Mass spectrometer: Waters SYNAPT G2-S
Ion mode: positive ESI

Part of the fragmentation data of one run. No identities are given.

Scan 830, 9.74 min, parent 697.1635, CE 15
{"masses": [697.165, 176.877, 176.872, 243.943, 281.902, 226.124, 297.888, 446.006, 245.992, 321.679, 465.977, 363.989, 472.792, 377.131, 545.229, 437.727, 257.893, 362.975, 438.715, 481.951, 684.180, 465.988, 312.137, 424.000, 456.723, 514.152, 681.539, 178.869], "heights": [100, 10, 9, 5, 4, 3, 2, 2, 2, 2, 2, 2, 2, 2, 2, 2, 1, 1, 1, 1, 1, 1, 1, 1, 1, 1, 1, 1]}

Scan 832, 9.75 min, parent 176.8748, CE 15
{"masses": [115.156, 105.070, 130.066, 160.074], "heights": [100, 83, 79, 67]}

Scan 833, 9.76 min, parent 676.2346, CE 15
{"masses": [193.049, 149.023, 659.210, 385.090, 660.213, 341.064, 301.142, 386.093, 533.104, 257.115, 109.101, 121.028, 194.052, 493.187, 176.874, 341.056, 641.199, 661.207, 342.071, 661.217, 302.145, 150.025, 297.039, 342.063], "heights": [100, 88, 84, 54, 49, 38, 33, 14, 14, 14, 13, 13, 12, 11, 11, 10, 10, 7, 7, 7, 6, 6, 5, 4]}

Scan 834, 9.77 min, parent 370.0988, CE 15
{"masses": [176.875, 268.261, 114.054, 172.050, 127.043, 103.021, 123.052, 105.072, 266.996, 130.053, 126.037, 191.043, 115.058, 311.042, 142.031, 157.964, 172.114, 194.085, 341.018, 135.054, 185.083, 313.179, 114.058, 152.036, 293.087, 268.269, 203.060, 148.078], "heights": [100, 26, 13, 12, 11, 11, 11, 10, 10, 9, 9, 9, 8, 8, 8, 8, 7, 7, 7, 7, 7, 7, 7, 7, 7, 7, 6, 6]}

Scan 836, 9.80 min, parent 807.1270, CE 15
{"masses": [807.128, 176.874, 184.075, 156.070, 516.184, 338.804, 764.357, 783.581, 514.208, 797.909, 769.712, 780.906, 482.856, 711.807, 166.102, 617.930, 749.491, 620.413, 178.872, 232.882, 766.260, 453.677, 564.541, 744.320, 632.337, 653.136, 691.243, 791.265], "heights": [100, 4, 1, 1, 1, 1, 1, 1, 1, 1, 1, 1, 1, 1, 1, 1, 1, 1, 1, 1, 1, 1, 1, 1, 1, 1, 1, 1]}

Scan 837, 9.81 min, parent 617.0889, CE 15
{"masses": [149.022, 176.875, 193.048, 577.127, 385.091, 499.033, 577.145, 341.060, 350.184, 112.074, 103.018, 237.077, 130.094, 392.823, 408.230, 449.220, 186.089, 578.334, 560.289, 316.099, 366.116, 180.873, 539.867, 429.127, 465.955, 121.029, 385.082, 493.185], "heights": [100, 68, 65, 43, 40, 19, 19, 18, 14, 14, 13, 13, 12, 12, 11, 11, 11, 11, 11, 10, 10, 10, 10, 10, 10, 10, 10, 10]}

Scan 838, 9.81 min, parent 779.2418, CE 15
{"masses": [779.241, 176.875, 207.064, 773.034, 769.302, 452.704, 769.356, 753.878, 237.074, 300.148, 115.058, 178.873, 537.480, 699.620, 479.280, 277.910, 739.153, 372.741, 216.909, 365.222, 476.182, 572.350, 127.087, 475.967, 637.156, 759.036, 596.165, 698.578], "heights": [100, 7, 2, 1, 1, 1, 1, 1, 1, 1, 1, 1, 1, 1, 1, 1, 1, 1, 1, 1, 1, 1, 1, 1, 1, 1, 1, 1]}

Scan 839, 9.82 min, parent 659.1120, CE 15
{"masses": [149.024, 193.049, 341.062, 121.029, 176.875, 659.116, 385.086, 150.026, 493.184, 301.143, 194.054, 342.067, 257.118, 533.104, 109.101], "heights": [100, 73, 33, 20, 15, 14, 14, 8, 8, 6, 6, 6, 5, 5, 4]}

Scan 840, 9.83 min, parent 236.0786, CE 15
{"masses": [149.023, 121.029, 193.049, 175.121, 104.024, 176.080, 194.052, 184.088, 126.036, 150.056], "heights": [100, 34, 25, 12, 7, 5, 5, 5, 4, 4]}

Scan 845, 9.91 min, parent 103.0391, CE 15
{"masses": [102.092], "heights": [100]}

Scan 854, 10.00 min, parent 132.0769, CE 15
{"masses": [110.994, 132.075, 129.916, 124.973, 112.037, 101.103, 128.842, 100.859, 103.000, 104.029, 108.148, 112.842, 115.105, 122.937], "heights": [100, 68, 45, 43, 32, 30, 30, 27, 27, 25, 25, 25, 25, 23]}

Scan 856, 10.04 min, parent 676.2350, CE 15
{"masses": [149.024, 193.049, 659.210, 385.090, 660.213, 341.064, 301.142, 533.104, 257.116, 386.092, 661.213, 121.029, 109.102, 194.053, 641.193, 641.207, 150.026, 342.070, 239.106, 493.191, 534.111], "heights": [100, 75, 75, 47, 38, 36, 28, 22, 13, 10, 10, 10, 10, 7, 6, 6, 6, 5, 5, 5, 5]}

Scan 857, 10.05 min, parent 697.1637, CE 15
{"masses": [697.163, 178.873, 385.089, 290.164, 463.931, 330.220, 590.301, 644.262, 193.057, 282.110, 176.874, 160.905, 391.238, 636.188, 682.290, 134.057, 213.125, 234.838, 279.078, 279.276, 665.334, 512.665, 549.012, 633.264, 177.182, 303.943, 408.108, 462.654], "heights": [100, 16, 15, 13, 12, 10, 8, 8, 8, 8, 8, 8, 7, 7, 7, 7, 7, 7, 7, 7, 7, 7, 6, 6, 6, 6, 6, 6]}

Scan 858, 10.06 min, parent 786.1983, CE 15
{"masses": [193.049, 769.173, 149.024, 770.176, 194.053, 771.179, 341.063, 385.092, 150.028, 121.030], "heights": [100, 74, 36, 31, 11, 10, 6, 6, 5, 5]}

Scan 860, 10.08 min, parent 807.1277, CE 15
{"masses": [807.130, 184.075, 108.066, 742.294, 178.878, 149.059, 759.213, 574.203, 163.058, 697.190, 482.252, 402.003, 518.553, 564.104, 577.234, 608.974, 166.804, 201.794, 482.445, 552.958, 637.377, 371.236, 375.299, 561.537, 274.882, 551.508, 730.356, 362.914], "heights": [100, 6, 5, 5, 4, 4, 4, 3, 3, 3, 3, 3, 3, 3, 3, 3, 3, 3, 3, 3, 3, 3, 3, 3, 3, 3, 3, 2]}

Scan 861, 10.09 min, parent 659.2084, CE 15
{"masses": [149.023, 193.049, 659.209, 341.063, 385.091, 121.030, 533.104, 150.026, 109.102, 194.053, 301.143, 257.115, 342.067], "heights": [100, 57, 55, 23, 19, 16, 11, 10, 8, 8, 8, 6, 5]}

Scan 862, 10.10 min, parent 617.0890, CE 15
{"masses": [149.024, 193.051, 577.122, 577.136, 237.072, 385.086, 176.873, 341.068, 533.107, 147.045, 366.740, 537.102, 237.081, 572.752, 272.935, 576.604, 272.927, 345.130, 368.227, 121.027, 107.050, 139.042, 282.067, 325.064], "heights": [100, 33, 24, 20, 14, 11, 10, 8, 6, 6, 6, 6, 6, 5, 5, 5, 5, 4, 4, 4, 4, 4, 4, 4]}

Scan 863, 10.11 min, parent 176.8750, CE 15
{"masses": [133.067, 129.064, 152.064, 132.104, 151.078, 112.059, 119.032, 119.012, 121.090], "heights": [100, 77, 70, 44, 42, 40, 38, 35, 33]}

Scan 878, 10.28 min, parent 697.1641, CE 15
{"masses": [697.166, 263.079, 599.199, 485.941, 131.058, 418.143, 407.177, 514.773, 417.324, 565.934, 149.022, 163.040, 165.103, 647.290, 523.158, 109.103, 599.187, 600.205, 622.772, 659.718, 613.762, 679.278, 167.964, 112.076, 657.127, 277.829, 310.172, 311.296], "heights": [100, 5, 5, 4, 3, 3, 3, 3, 3, 3, 3, 3, 3, 3, 3, 3, 3, 3, 3, 3, 3, 3, 3, 3, 3, 2, 2, 2]}

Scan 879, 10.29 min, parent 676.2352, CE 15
{"masses": [659.208, 149.023, 193.049, 385.091, 660.213, 301.142, 341.064, 533.105, 257.117, 121.029, 493.184, 109.101, 194.053, 150.026, 386.095, 661.212, 641.191, 302.146, 641.205, 534.109, 342.070, 642.202], "heights": [100, 94, 76, 42, 39, 37, 36, 16, 15, 14, 13, 11, 11, 9, 9, 7, 6, 6, 6, 6, 5, 5]}

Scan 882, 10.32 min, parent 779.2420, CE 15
{"masses": [779.242, 184.071, 228.131, 469.408, 742.723, 125.000, 756.877, 194.054, 144.123, 716.779, 500.884, 579.721, 195.107, 758.073, 313.226, 313.272, 422.150, 319.150, 149.026, 143.116, 163.038, 162.091, 283.131, 718.327, 751.306, 160.899, 671.301, 721.900], "heights": [100, 9, 5, 3, 3, 3, 3, 3, 3, 3, 3, 3, 2, 2, 2, 2, 2, 2, 2, 2, 2, 2, 2, 2, 2, 2, 2, 2]}

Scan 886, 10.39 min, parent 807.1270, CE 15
{"masses": [461.080, 807.128, 250.093, 462.084, 479.093, 341.124], "heights": [100, 35, 16, 16, 6, 5]}

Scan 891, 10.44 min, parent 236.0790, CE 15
{"masses": [149.024, 162.043, 121.029, 236.078, 177.065, 100.113, 149.014, 193.049, 139.039, 149.008, 144.104, 194.090, 164.042, 120.103, 174.184, 103.037, 192.087, 207.033, 187.884, 149.061, 179.066, 151.007, 193.055, 126.020, 150.011, 165.088, 163.042, 125.029], "heights": [100, 69, 30, 24, 20, 16, 16, 15, 14, 13, 12, 11, 8, 8, 8, 7, 7, 7, 7, 6, 6, 6, 6, 6, 6, 6, 5, 5]}

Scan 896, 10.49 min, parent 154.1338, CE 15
{"masses": [154.134, 147.840, 116.018, 137.895, 144.827, 128.921, 151.999, 125.041, 142.001, 105.088, 109.878, 140.906, 110.068, 103.099, 122.154, 148.849, 100.912, 112.154, 137.860, 124.828, 140.928, 100.022, 111.932, 119.893, 137.873, 146.916, 148.102, 110.072], "heights": [100, 21, 18, 12, 11, 10, 10, 9, 8, 8, 8, 8, 8, 7, 7, 7, 7, 7, 7, 6, 6, 6, 6, 6, 6, 6, 6, 5]}

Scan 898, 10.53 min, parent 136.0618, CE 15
{"masses": [119.036, 136.065, 109.050], "heights": [100, 26, 21]}

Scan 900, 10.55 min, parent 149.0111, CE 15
{"masses": [109.075, 137.095, 133.048], "heights": [100, 85, 54]}

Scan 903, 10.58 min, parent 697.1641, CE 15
{"masses": [697.166, 312.119, 311.292, 107.086, 683.265, 339.350, 149.022, 657.030, 488.220, 512.489, 694.031, 144.086, 681.203, 631.236, 417.157, 521.361, 692.692, 136.066, 415.260, 282.105, 386.027, 175.158, 625.187, 312.294, 379.249, 448.183, 490.098, 632.260], "heights": [100, 5, 4, 3, 3, 3, 3, 3, 3, 3, 3, 3, 2, 2, 2, 2, 2, 2, 2, 2, 2, 2, 2, 2, 2, 2, 2, 2]}

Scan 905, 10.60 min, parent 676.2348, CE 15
{"masses": [659.209, 149.023, 193.049, 385.090, 341.064, 660.210, 301.141, 533.103, 257.116, 121.029, 641.196, 109.102, 493.183, 301.148, 386.094, 150.027, 388.026, 194.050, 534.112, 661.219, 342.066, 494.186], "heights": [100, 92, 83, 52, 43, 37, 25, 21, 17, 17, 15, 15, 12, 12, 10, 10, 6, 5, 5, 5, 5, 5]}

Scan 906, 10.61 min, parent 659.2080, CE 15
{"masses": [149.023, 193.049, 659.208, 341.065, 385.090, 121.029, 109.102, 257.118, 372.054, 533.110, 301.141, 194.052, 150.028, 342.071], "heights": [100, 76, 63, 28, 21, 19, 12, 11, 9, 7, 7, 7, 7, 5]}

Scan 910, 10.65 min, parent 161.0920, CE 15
{"masses": [102.091, 134.024, 135.046, 103.097, 131.060, 103.040], "heights": [100, 57, 46, 39, 34, 30]}

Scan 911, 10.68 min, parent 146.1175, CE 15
{"masses": [146.119, 119.058, 121.029, 135.096], "heights": [100, 19, 17, 11]}

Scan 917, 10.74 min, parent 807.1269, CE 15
{"masses": [807.125, 184.071, 156.886, 423.986, 479.102, 790.322, 210.117, 319.168, 250.091, 759.334, 386.715, 668.086, 149.023, 420.995, 607.379, 125.000, 801.433, 802.076, 787.104, 704.336, 730.798, 298.099, 407.201, 518.177, 565.302, 596.143, 457.253, 173.015], "heights": [100, 4, 1, 1, 1, 1, 1, 1, 1, 1, 1, 1, 1, 1, 1, 1, 1, 1, 1, 1, 1, 1, 1, 1, 1, 1, 1, 1]}

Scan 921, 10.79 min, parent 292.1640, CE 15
{"masses": [111.044, 112.048, 145.104, 101.061, 102.062, 144.100, 130.058, 127.034, 144.104, 130.049, 130.054, 129.081, 292.165, 165.071, 114.055, 129.056, 134.061, 214.079], "heights": [100, 65, 23, 21, 19, 12, 9, 7, 6, 6, 5, 5, 5, 5, 5, 4, 4, 4]}

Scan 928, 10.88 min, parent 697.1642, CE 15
{"masses": [697.164, 686.848, 120.081, 186.086, 466.942, 478.248, 582.251, 589.693, 651.289, 495.687, 109.063, 351.001, 474.436, 608.748, 136.075, 305.175, 614.318, 333.003, 513.246, 563.728, 601.924, 687.327, 473.146, 576.304, 601.904, 315.115, 332.985, 347.817], "heights": [100, 11, 10, 6, 5, 5, 5, 5, 5, 5, 4, 4, 4, 4, 4, 4, 4, 4, 4, 4, 4, 4, 4, 4, 4, 4, 4, 4]}

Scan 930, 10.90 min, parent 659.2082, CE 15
{"masses": [149.023, 193.049, 659.206, 341.066, 237.074, 109.101, 385.090, 121.027, 150.028, 533.107, 493.179, 301.141, 257.115, 341.057, 342.063, 238.078, 194.059, 467.167, 386.087], "heights": [100, 60, 51, 22, 21, 13, 13, 10, 9, 8, 7, 7, 7, 7, 6, 5, 5, 4, 4]}

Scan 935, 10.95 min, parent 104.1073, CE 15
{"masses": [104.106], "heights": [100]}

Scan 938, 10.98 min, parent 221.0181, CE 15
{"masses": [132.026, 180.901, 131.862, 135.833, 128.926, 143.180, 187.812, 138.854, 179.002, 119.113, 176.929, 103.987, 134.923, 188.040, 118.028, 102.895, 105.106, 111.945, 140.155, 188.894, 193.065, 206.972, 133.155, 154.133, 144.050, 139.099, 106.067, 133.122], "heights": [100, 98, 78, 78, 68, 66, 61, 58, 56, 51, 47, 46, 46, 46, 44, 42, 42, 41, 41, 41, 41, 41, 39, 39, 39, 39, 37, 37]}

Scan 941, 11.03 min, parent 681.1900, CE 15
{"masses": [681.190, 599.113, 128.954, 600.114, 274.909, 601.118, 341.015, 356.912], "heights": [100, 24, 10, 7, 2, 2, 2, 1]}

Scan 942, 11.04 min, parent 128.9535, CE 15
{"masses": [128.952, 128.957], "heights": [100, 41]}

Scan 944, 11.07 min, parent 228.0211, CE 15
{"masses": [228.020, 166.124, 103.889, 120.010, 116.012, 104.991, 122.093, 137.856, 111.977, 106.922, 194.853, 122.836, 163.045, 216.273, 147.921, 129.953, 177.200, 138.039, 194.899, 212.128, 110.851, 168.183, 200.987, 155.929, 134.151, 121.979, 127.002, 139.932], "heights": [100, 34, 33, 31, 27, 25, 25, 24, 23, 20, 20, 19, 17, 17, 16, 16, 16, 15, 15, 15, 14, 14, 14, 14, 14, 14, 14, 14]}

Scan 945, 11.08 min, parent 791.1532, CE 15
{"masses": [791.153, 128.953, 674.031, 462.875, 380.871, 470.955, 628.765, 562.001, 244.895, 350.997, 545.914, 544.883, 674.014, 545.900, 164.929, 588.777, 358.925, 590.908, 142.948, 207.066, 328.011, 674.049, 626.880, 350.988, 627.913, 288.856, 238.968, 328.020], "heights": [100, 7, 6, 3, 3, 2, 2, 2, 2, 2, 2, 2, 1, 1, 1, 1, 1, 1, 1, 1, 1, 1, 1, 1, 1, 1, 1, 1]}

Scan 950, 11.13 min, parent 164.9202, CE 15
{"masses": [149.007, 164.921, 142.953, 108.940, 158.899, 120.069, 100.022, 150.177, 109.886, 157.845, 107.116, 118.140, 109.088, 147.074, 102.936, 110.073, 113.879, 100.922, 128.059, 158.026, 127.838, 116.925, 118.972, 134.101, 101.021, 104.857, 148.845, 113.004], "heights": [100, 83, 76, 69, 57, 54, 53, 53, 51, 49, 47, 47, 44, 44, 41, 41, 41, 39, 39, 39, 39, 37, 37, 37, 36, 35, 35, 32]}

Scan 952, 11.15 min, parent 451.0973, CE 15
{"masses": [164.920, 204.912, 128.953, 451.099, 328.050, 128.957, 144.927, 288.024, 253.015], "heights": [100, 58, 33, 18, 11, 10, 8, 6, 5]}

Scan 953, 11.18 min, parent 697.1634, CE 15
{"masses": [128.953, 697.164, 658.771, 552.806, 266.877, 164.933, 536.827, 340.881, 164.927, 492.926, 451.909, 639.114, 204.912, 292.873, 654.771, 324.906, 688.251, 552.256, 144.932, 390.870, 676.345, 601.223, 164.920, 454.895, 674.266, 532.808, 438.829, 380.874], "heights": [100, 66, 57, 20, 20, 15, 12, 9, 8, 8, 7, 7, 7, 7, 7, 7, 6, 6, 6, 6, 6, 5, 5, 5, 5, 5, 5, 5]}

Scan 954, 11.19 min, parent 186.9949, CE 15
{"masses": [113.057, 175.373], "heights": [100, 64]}

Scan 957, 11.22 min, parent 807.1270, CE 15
{"masses": [807.126, 642.789, 128.951, 237.072, 316.924, 128.956, 602.805, 234.917, 193.048, 781.449, 621.165, 301.138, 480.924, 302.151, 319.152, 398.920, 398.839, 787.053, 602.785, 610.772, 385.090, 504.795, 663.821, 749.350, 800.733, 340.876, 511.197, 562.934], "heights": [100, 8, 7, 6, 5, 5, 4, 4, 3, 3, 2, 2, 2, 2, 2, 2, 2, 2, 2, 2, 2, 2, 2, 2, 2, 2, 2, 2]}

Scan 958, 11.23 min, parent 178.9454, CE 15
{"masses": [148.934, 178.945, 108.055, 150.939, 152.061, 163.122, 149.023, 161.110, 165.144], "heights": [100, 43, 23, 23, 21, 19, 17, 15, 15]}

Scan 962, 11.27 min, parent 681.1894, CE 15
{"masses": [681.190, 599.112, 600.116, 128.955, 341.012, 429.085, 601.116, 104.992, 324.986, 147.064, 341.023, 355.070, 301.139, 221.083, 626.248, 340.880], "heights": [100, 17, 5, 3, 2, 2, 1, 1, 1, 1, 1, 1, 1, 1, 1, 1]}

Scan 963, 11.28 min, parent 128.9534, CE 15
{"masses": [123.835, 120.902, 103.806, 116.700], "heights": [100, 28, 24, 18]}

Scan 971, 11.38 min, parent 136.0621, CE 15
{"masses": [136.062, 119.037, 119.033, 109.046, 120.038], "heights": [100, 49, 29, 10, 8]}

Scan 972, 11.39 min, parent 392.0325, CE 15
{"masses": [374.022, 124.938, 290.085, 392.031, 142.949, 305.994, 375.025, 256.981, 186.106, 180.024, 127.032, 186.992, 238.970], "heights": [100, 67, 47, 39, 18, 11, 8, 8, 6, 6, 5, 5, 4]}
